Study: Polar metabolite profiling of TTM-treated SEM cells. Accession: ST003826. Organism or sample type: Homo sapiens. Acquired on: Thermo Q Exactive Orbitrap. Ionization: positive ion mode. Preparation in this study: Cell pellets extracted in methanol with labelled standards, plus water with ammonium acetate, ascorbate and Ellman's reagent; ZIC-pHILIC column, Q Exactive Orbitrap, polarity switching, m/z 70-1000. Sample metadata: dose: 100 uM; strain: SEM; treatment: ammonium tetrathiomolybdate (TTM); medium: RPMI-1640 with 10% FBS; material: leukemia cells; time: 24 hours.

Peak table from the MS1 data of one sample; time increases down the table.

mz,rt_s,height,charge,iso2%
148.087,147,2.0e5,-,-
169.086,147,1.5e5,-,-
181.027,147,1.4e5,-,-
265.083,147,1.2e5,-,-
512.417,147,1.2e5,-,-
227.184,147,1.2e5,-,-
356.015,147,1.2e5,-,-
357.089,150,2.7e5,-,-
309.088,150,1.6e5,-,-
211.145,150,1.5e5,-,-
332.315,151,2.4e5,-,-
146.981,151,2.2e5,-,-
136.040,151,1.5e5,-,-
279.135,151,1.3e5,-,-
431.038,152,4.6e5,-,-
366.076,152,3.1e5,-,-
308.280,152,1.4e5,-,-
91.055,153,3.4e5,-,-
489.092,153,3.3e5,-,-
154.087,153,2.5e5,-,-
89.060,153,2.4e5,-,-
332.353,153,2.3e5,-,-
294.055,153,2.2e5,-,-
127.051,153,2.1e5,-,-
240.143,153,1.2e5,-,-
142.087,153,9.8e4,-,-
332.358,153,7.8e4,-,-
168.124,154,4.1e5,-,-
183.113,154,2.5e5,-,-
130.087,154,1.9e5,-,-
155.118,154,1.8e5,-,-
110.060,156,4.7e5,-,-
518.126,156,1.8e5,-,-
158.118,156,1.1e5,-,-
761.995,157,1.5e5,-,-
233.093,157,1.1e5,-,-
223.155,157,1.1e5,-,-
188.129,157,9.2e4,-,-
158.101,158,1.4e5,-,-
193.061,159,1.3e5,-,-
98.097,159,1.1e5,-,-
98.072,160,3.0e5,-,-
175.051,160,1.2e5,-,-
177.066,161,5.0e5,-,-
268.961,161,3.2e5,-,-
100.076,161,2.9e5,-,-
198.150,161,2.6e5,-,-
163.087,161,1.8e5,-,-
314.181,161,1.4e5,-,-
133.076,161,1.4e5,-,-
156.102,161,1.3e5,-,-
119.090,161,1.2e5,-,-
165.114,161,1.1e5,-,-
96.045,163,8.3e5,-,-
151.087,163,4.3e5,-,-
349.111,163,3.1e5,-,-
154.991,163,2.1e5,-,-
123.092,163,2.0e5,-,-
208.155,163,1.9e5,-,-
185.129,163,1.9e5,-,-
193.098,163,1.5e5,-,-
243.038,163,1.2e5,-,-
298.098,163,1.2e5,-,-
285.182,163,1.0e5,-,-
270.149,164,6.5e5,-,-
155.074,164,3.1e5,-,-
158.166,164,2.3e5,-,-
284.332,164,2.1e5,-,-
157.050,164,1.6e5,-,-
224.029,164,1.1e5,-,-
174.113,164,1.1e5,-,-
157.061,165,6.0e5,-,-
196.061,165,4.4e5,-,-
184.098,165,3.0e5,-,-
166.087,165,2.5e5,-,-
235.108,165,1.7e5,-,-
124.064,165,1.4e5,-,-
225.124,165,1.4e5,-,-
322.296,165,1.4e5,-,-
156.991,165,1.2e5,-,-
512.418,165,9.7e4,-,-
182.093,166,3.7e5,-,-
164.082,166,2.0e5,-,-
122.060,166,1.9e5,-,-
235.119,166,1.8e5,-,-
190.050,166,1.7e5,-,-
196.097,166,1.2e5,-,-
199.145,166,1.0e5,-,-
108.069,167,6.8e5,-,-
156.079,167,6.1e5,-,-
169.069,167,1.3e5,-,-
75.056,167,1.2e5,-,-
251.048,167,1.1e5,-,-
303.135,167,1.0e5,-,-
178.098,168,6.1e5,-,-
343.006,168,2.0e5,-,-
194.045,168,1.5e5,-,-
229.091,168,1.4e5,-,-
180.066,169,4.2e5,-,-
90.055,169,3.0e5,-,-
237.088,169,2.8e5,-,-
116.144,169,2.5e5,-,-
197.129,169,2.3e5,-,-
242.285,169,1.8e5,-,-
352.061,169,1.7e5,-,-
139.051,169,1.7e5,-,-
259.045,169,1.4e5,-,-
99.056,169,1.1e5,-,-
189.066,169,1.1e5,-,-
257.150,169,1.1e5,-,-
159.077,171,7.8e5,-,-
209.093,171,7.7e5,-,-
234.078,171,6.7e5,-,-
226.119,171,3.6e5,-,-
188.129,171,2.8e5,-,-
142.123,171,2.7e5,-,-
141.139,171,2.5e5,-,-
166.050,171,2.4e5,-,-
155.091,171,1.9e5,-,-
155.072,171,1.5e5,-,-
89.108,171,1.5e5,-,-
192.066,171,1.4e5,-,-
87.092,171,1.4e5,-,-
163.068,171,1.3e5,-,-
161.071,171,1.2e5,-,-
168.102,171,1.1e5,-,-
195.114,171,9.6e4,-,-
218.082,171,9.1e4,-,-
176.140,171,8.7e4,-,-
170.118,172,7.6e5,-,-
355.064,172,5.8e5,-,-
191.082,172,2.6e5,-,-
157.134,172,2.0e5,-,-
208.061,172,1.9e5,-,-
233.059,172,1.4e5,-,-
96.081,172,1.2e5,-,-
568.994,172,1.1e5,-,-
155.077,173,4.4e5,-,-
140.082,173,3.3e5,-,-
72.081,173,2.9e5,-,-
159.158,173,2.6e5,-,-
255.171,173,2.5e5,-,-
102.055,173,1.4e5,-,-
154.123,173,1.2e5,-,-
101.060,173,1.1e5,-,-
141.103,174,4.6e5,-,-
246.182,174,1.0e5,-,-
120.066,175,3.3e5,-,-
253.129,175,2.3e5,-,-
263.103,175,1.4e5,-,-
358.114,175,1.2e5,-,-
97.040,175,1.1e5,-,-
199.108,176,7.7e5,-,-
224.056,176,2.5e5,-,-
181.098,176,2.3e5,-,-
299.125,176,2.1e5,-,-
344.098,176,2.1e5,-,-
167.093,176,1.7e5,-,-
200.056,176,1.7e5,-,-
504.889,176,1.3e5,-,-
331.003,176,1.3e5,-,-
693.995,176,1.2e5,-,-
308.280,176,1.2e5,-,-
79.029,176,9.4e4,-,-
280.082,176,8.1e4,-,-
246.171,178,6.7e5,-,-
164.071,178,2.0e5,-,-
196.109,178,2.0e5,-,-
114.111,178,1.6e5,-,-
345.109,178,1.5e5,-,-
680.482,178,1.4e5,-,-
172.097,178,1.4e5,-,-
118.123,178,1.3e5,-,-
175.124,178,1.1e5,-,-
158.118,178,1.0e5,-,-
367.095,179,1.2e5,-,-
228.107,179,9.9e4,-,-
202.108,180,2.6e5,-,-
226.160,181,1.5e5,-,-
498.881,182,4.2e5,-,-
348.327,182,3.3e5,-,-
194.093,182,2.3e5,-,-
252.087,182,2.1e5,-,-
233.093,182,1.6e5,-,-
164.067,182,1.5e5,-,-
518.978,182,1.3e5,-,-
283.176,182,1.3e5,-,-
152.071,183,5.5e5,-,-
108.045,183,3.4e5,-,-
113.075,183,1.4e5,-,-
114.068,183,1.4e5,-,-
327.120,183,1.2e5,-,-
731.580,183,1.2e5,-,-
384.297,183,1.2e5,-,-
287.125,183,1.2e5,-,-
185.045,183,1.0e5,-,-
187.072,185,6.0e5,-,-
97.076,185,5.9e5,-,-
190.098,185,3.8e5,-,-
193.062,185,2.0e5,-,-
